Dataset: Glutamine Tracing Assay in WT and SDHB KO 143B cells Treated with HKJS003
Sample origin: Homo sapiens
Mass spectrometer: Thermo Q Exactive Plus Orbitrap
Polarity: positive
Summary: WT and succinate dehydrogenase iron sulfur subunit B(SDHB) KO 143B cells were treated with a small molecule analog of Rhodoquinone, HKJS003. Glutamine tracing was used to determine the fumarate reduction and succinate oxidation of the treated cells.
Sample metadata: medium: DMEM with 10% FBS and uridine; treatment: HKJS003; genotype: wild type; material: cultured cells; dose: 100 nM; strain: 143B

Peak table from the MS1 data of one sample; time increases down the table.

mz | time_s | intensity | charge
337.144 | 434 | 3.9e4 | -
377.229 | 434 | 3.8e4 | -
133.032 | 434 | 3.5e4 | -
126.078 | 434 | 3.3e4 | -
165.071 | 434 | 3.1e4 | -
137.108 | 434 | 2.6e4 | -
162.105 | 436 | 2.1e5 | -
178.109 | 436 | 1.9e5 | -
242.103 | 436 | 1.9e5 | 1
251.140 | 436 | 1.6e5 | -
179.106 | 436 | 1.5e5 | -
124.042 | 436 | 1.0e5 | -
256.157 | 436 | 7.0e4 | -
219.072 | 436 | 6.5e4 | -
219.027 | 436 | 5.4e4 | -
244.129 | 436 | 5.3e4 | -
208.134 | 436 | 5.1e4 | -
536.374 | 436 | 3.5e4 | -
222.149 | 436 | 3.1e4 | -
161.096 | 436 | 3.0e4 | -
142.134 | 436 | 2.7e4 | -
137.071 | 437 | 9.2e4 | -
225.991 | 437 | 7.9e4 | -
292.036 | 437 | 7.2e4 | -
264.085 | 437 | 5.5e4 | -
130.154 | 437 | 5.2e4 | -
560.471 | 437 | 4.9e4 | -
215.984 | 437 | 4.7e4 | -
162.091 | 437 | 4.6e4 | -
185.117 | 437 | 3.6e4 | -
184.133 | 437 | 3.2e4 | -
197.090 | 438 | 4.3e5 | -
80.948 | 438 | 2.4e5 | -
385.129 | 438 | 1.8e5 | -
213.124 | 438 | 1.2e5 | -
82.945 | 438 | 1.0e5 | -
132.077 | 438 | 8.8e4 | -
428.276 | 438 | 8.7e4 | -
213.064 | 438 | 7.0e4 | -
280.044 | 438 | 6.9e4 | -
399.250 | 438 | 6.7e4 | -
118.082 | 438 | 6.0e4 | -
368.086 | 438 | 3.4e4 | 3
210.017 | 440 | 4.6e5 | -
198.089 | 440 | 3.6e5 | -
225.131 | 440 | 1.6e5 | -
112.076 | 440 | 1.5e5 | -
284.197 | 440 | 1.2e5 | -
204.009 | 440 | 1.2e5 | -
129.066 | 440 | 1.0e5 | -
182.033 | 440 | 9.6e4 | -
267.976 | 440 | 6.0e4 | -
123.081 | 440 | 4.7e4 | -
407.161 | 440 | 4.2e4 | -
121.975 | 440 | 3.9e4 | -
239.017 | 440 | 3.4e4 | -
145.050 | 440 | 3.4e4 | -
148.043 | 440 | 3.1e4 | -
168.102 | 440 | 3.1e4 | -
274.187 | 441 | 3.4e5 | 1
147.022 | 441 | 2.1e5 | -
102.055 | 441 | 1.2e5 | -
75.027 | 441 | 1.0e5 | -
257.154 | 441 | 7.2e4 | -
118.091 | 441 | 6.4e4 | -
96.922 | 441 | 6.0e4 | -
213.149 | 441 | 5.6e4 | -
393.206 | 441 | 5.2e4 | -
414.178 | 441 | 5.2e4 | -
226.129 | 441 | 4.6e4 | -
532.440 | 441 | 4.4e4 | -
220.133 | 441 | 4.3e4 | -
113.060 | 441 | 4.3e4 | -
206.154 | 441 | 4.0e4 | -
227.164 | 441 | 3.8e4 | -
123.092 | 441 | 3.0e4 | -
136.062 | 443 | 5.3e5 | -
286.130 | 443 | 5.0e5 | -
255.135 | 443 | 1.7e5 | -
74.024 | 443 | 1.5e5 | -
277.090 | 443 | 1.1e5 | -
253.143 | 443 | 1.1e5 | -
180.087 | 443 | 9.3e4 | -
141.007 | 443 | 5.9e4 | -
85.029 | 443 | 5.6e4 | -
268.119 | 443 | 5.3e4 | -
474.293 | 443 | 4.6e4 | -
190.050 | 443 | 4.1e4 | -
84.064 | 443 | 2.9e4 | -
148.097 | 444 | 3.1e5 | -
291.022 | 444 | 2.8e5 | -
203.103 | 444 | 1.9e5 | -
224.113 | 444 | 1.4e5 | -
279.119 | 444 | 9.3e4 | -
306.996 | 444 | 7.0e4 | -
209.104 | 444 | 6.6e4 | -
313.176 | 444 | 4.2e4 | -
200.165 | 444 | 3.9e4 | -
344.091 | 446 | 2.5e5 | 1
246.181 | 446 | 1.1e5 | -
349.108 | 446 | 8.4e4 | -
380.112 | 446 | 7.5e4 | -
289.049 | 446 | 6.8e4 | -
348.980 | 446 | 6.8e4 | -
285.014 | 446 | 6.7e4 | -
97.040 | 446 | 5.7e4 | -
130.164 | 446 | 5.5e4 | -
350.103 | 446 | 5.2e4 | -
138.066 | 446 | 4.3e4 | -
200.962 | 446 | 2.9e4 | -
98.985 | 447 | 2.8e5 | -
292.116 | 447 | 2.2e5 | -
173.021 | 447 | 2.1e5 | -
140.011 | 447 | 1.7e5 | -
300.166 | 447 | 1.4e5 | -
205.069 | 447 | 1.3e5 | -
143.045 | 447 | 9.9e4 | -
212.106 | 447 | 9.2e4 | -
325.035 | 447 | 6.5e4 | -
195.138 | 447 | 5.9e4 | -
208.120 | 447 | 4.5e4 | -
254.069 | 449 | 2.7e5 | -
294.066 | 449 | 9.7e4 | -
212.087 | 449 | 8.1e4 | -
332.118 | 449 | 4.1e4 | -
365.207 | 449 | 3.3e4 | -
136.062 | 450 | 4.6e5 | -
204.087 | 450 | 2.1e5 | -
313.108 | 450 | 1.6e5 | -
74.099 | 450 | 1.1e5 | -
255.107 | 450 | 9.1e4 | -
222.116 | 450 | 7.7e4 | -
216.087 | 450 | 7.1e4 | -
272.134 | 450 | 6.4e4 | -
93.055 | 450 | 4.3e4 | -
330.130 | 450 | 4.1e4 | -
251.201 | 450 | 3.8e4 | -
133.080 | 450 | 3.4e4 | -
202.144 | 450 | 3.3e4 | -
384.150 | 451 | 1.9e5 | -
222.097 | 451 | 1.3e5 | -
429.208 | 451 | 8.5e4 | -
186.076 | 451 | 8.1e4 | -
287.060 | 451 | 7.0e4 | -
212.104 | 451 | 6.2e4 | -
129.055 | 451 | 5.4e4 | -
147.076 | 451 | 4.7e4 | -
74.102 | 451 | 3.8e4 | -
138.055 | 453 | 1.3e5 | -
105.045 | 453 | 7.1e4 | -
130.164 | 453 | 4.0e4 | -
366.140 | 454 | 1.0e5 | -
264.108 | 454 | 1.0e5 | -
304.087 | 454 | 7.8e4 | -
79.229 | 454 | 5.5e4 | -
182.118 | 454 | 3.0e4 | -
380.337 | 454 | 2.8e4 | -
79.451 | 456 | 4.8e4 | -
445.054 | 456 | 4.8e4 | -
160.076 | 456 | 3.1e4 | -
120.066 | 457 | 4.0e5 | -
198.011 | 457 | 7.0e4 | -
452.045 | 457 | 5.1e4 | -
341.045 | 457 | 2.9e4 | -
285.047 | 459 | 4.6e5 | -
495.063 | 459 | 2.0e5 | -
707.076 | 459 | 1.8e5 | -
607.061 | 459 | 1.4e5 | -
505.048 | 459 | 1.2e5 | -
314.105 | 459 | 9.6e4 | -
344.041 | 459 | 8.6e4 | -
550.063 | 459 | 8.2e4 | -
79.229 | 459 | 7.6e4 | -
156.984 | 459 | 7.4e4 | -
603.066 | 459 | 6.9e4 | -
741.098 | 459 | 6.9e4 | -
79.007 | 459 | 6.4e4 | -
232.043 | 459 | 6.2e4 | -
241.130 | 459 | 5.6e4 | -
656.070 | 459 | 4.6e4 | -
198.965 | 459 | 3.8e4 | -
78.786 | 459 | 3.3e4 | -
200.008 | 459 | 3.3e4 | -
448.051 | 460 | 5.5e5 | -
336.053 | 460 | 5.1e5 | -
177.044 | 460 | 4.6e5 | -
179.041 | 460 | 4.4e5 | -
342.044 | 460 | 3.6e5 | -
391.054 | 460 | 3.2e5 | -
393.051 | 460 | 3.1e5 | -
503.051 | 460 | 2.9e5 | -
287.044 | 460 | 2.5e5 | -
283.050 | 460 | 2.4e5 | -
450.048 | 460 | 2.2e5 | -
389.057 | 460 | 1.6e5 | -
308.091 | 460 | 1.5e5 | -
721.055 | 460 | 1.3e5 | -
552.061 | 460 | 1.2e5 | -
658.067 | 460 | 1.1e5 | -
660.064 | 460 | 1.0e5 | -
